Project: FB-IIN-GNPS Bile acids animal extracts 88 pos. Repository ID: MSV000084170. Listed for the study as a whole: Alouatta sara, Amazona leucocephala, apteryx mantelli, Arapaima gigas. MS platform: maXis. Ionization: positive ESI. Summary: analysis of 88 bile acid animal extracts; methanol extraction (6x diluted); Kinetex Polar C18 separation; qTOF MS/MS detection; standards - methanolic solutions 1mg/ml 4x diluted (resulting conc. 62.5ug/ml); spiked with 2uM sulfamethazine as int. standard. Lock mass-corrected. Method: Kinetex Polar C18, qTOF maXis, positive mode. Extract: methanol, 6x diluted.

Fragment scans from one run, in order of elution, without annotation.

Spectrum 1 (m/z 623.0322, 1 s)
```
	623.0322,"999"
	540.0062,"962"
	477.9896,"397"
	558.0173,"312"
	475.9934,"224"
	393.9702,"192"
	455.9860,"180"
	415.9728,"138"
	413.9785,"119"
	541.0083,"113"
```

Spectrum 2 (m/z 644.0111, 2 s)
```
	644.0114,"999"
	602.0184,"201"
	542.0050,"68"
	477.9856,"53"
	560.5195,"52"
```

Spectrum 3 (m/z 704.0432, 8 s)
```
	644.0118,"999"
	602.0220,"240"
	645.0125,"159"
	582.0217,"57"
	647.0131,"34"
	639.9630,"33"
```

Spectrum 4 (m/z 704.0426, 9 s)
```
	644.0054,"999"
	602.0403,"170"
	645.0172,"84"
	685.9686,"53"
	622.0255,"49"
	158.9277,"41"
	603.0375,"36"
	645.9930,"36"
```

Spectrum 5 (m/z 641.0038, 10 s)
```
	602.0251,"999"
	603.0369,"473"
	641.0010,"351"
	453.3671,"178"
	337.9467,"175"
```

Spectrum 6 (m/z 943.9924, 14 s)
```
	226.9518,"999"
	430.9127,"214"
	943.9961,"193"
	362.9230,"190"
	498.9034,"141"
	242.9247,"132"
	158.9629,"122"
	566.8870,"121"
	288.9192,"102"
	244.9224,"85"
```

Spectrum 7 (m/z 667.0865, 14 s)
```
	622.0299,"999"
	226.9522,"704"
	158.9641,"161"
	623.0328,"141"
	362.9229,"107"
	430.9142,"89"
	288.9203,"82"
	540.0038,"71"
	624.0373,"45"
	174.9407,"40"
```

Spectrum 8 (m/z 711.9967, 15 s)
```
	226.9508,"999"
	305.9614,"504"
	242.9263,"404"
	169.9861,"284"
	237.9740,"279"
	158.9636,"199"
	304.8945,"195"
	362.9255,"186"
	288.9224,"148"
	174.9369,"147"
```

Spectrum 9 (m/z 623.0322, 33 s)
```
	623.0323,"999"
	540.0064,"939"
	477.9896,"330"
	558.0173,"298"
	475.9942,"201"
	393.9700,"157"
	455.9871,"150"
	415.9728,"122"
	541.0079,"111"
	413.9760,"106"
```

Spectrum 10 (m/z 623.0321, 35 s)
```
	623.0323,"999"
	540.0060,"954"
	477.9897,"365"
	558.0170,"300"
	475.9937,"204"
	393.9692,"202"
	455.9859,"178"
	413.9760,"140"
	541.0107,"120"
	415.9737,"120"
```

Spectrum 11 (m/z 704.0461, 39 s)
```
	644.0117,"999"
	602.0219,"235"
	645.0057,"181"
	649.9708,"56"
	685.9700,"55"
	605.1152,"52"
```

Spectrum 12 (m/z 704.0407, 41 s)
```
	644.0129,"999"
	602.0131,"114"
	645.0207,"107"
	622.0303,"72"
	657.9813,"51"
	437.8824,"43"
	562.0154,"43"
	580.7347,"43"
```
